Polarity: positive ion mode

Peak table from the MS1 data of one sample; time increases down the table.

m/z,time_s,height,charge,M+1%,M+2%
247.056,726,6.5e4,-,-,-
766.776,726,4.1e4,-,-,-
263.087,728,4.1e5,1,10,-
766.697,728,4.4e4,-,-,-
249.071,729,2.1e5,1,10,-
245.077,729,1.4e5,-,-,-
506.944,729,1.3e5,-,-,-
523.972,731,9.1e4,-,-,-
428.084,731,6.6e4,-,-,-
564.946,731,4.7e4,-,-,-
548.969,732,4.5e5,1,29,13
547.972,732,2.2e5,-,-,-
524.970,732,1.6e5,1,30,-
97.029,732,8.4e4,-,-,-
992.912,732,6.7e4,-,-,-
991.914,732,5.6e4,-,-,-
565.996,732,4.9e4,-,-,-
523.930,732,4.2e4,-,-,-
993.152,732,4.1e4,-,-,-
506.958,734,2.0e5,-,-,-
507.941,734,2.0e5,1,41,24
323.058,734,1.8e5,-,-,-
320.054,734,1.5e5,-,-,-
447.022,734,1.4e5,-,-,-
201.039,734,1.2e5,-,-,-
444.031,734,1.2e5,-,-,-
215.081,734,9.4e4,-,-,-
100.112,734,8.3e4,-,-,-
363.050,734,8.2e4,-,-,-
360.047,734,7.8e4,-,-,-
97.027,734,7.6e4,-,-,-
191.012,734,7.4e4,-,-,-
194.016,734,6.4e4,-,-,-
312.092,734,4.6e4,-,-,-
570.950,734,4.2e4,-,-,-
364.098,735,2.4e5,1,16,-
529.939,735,9.4e4,-,-,-
84.044,735,8.8e4,-,-,-
258.110,735,7.4e4,-,-,-
365.082,735,5.4e4,-,-,-
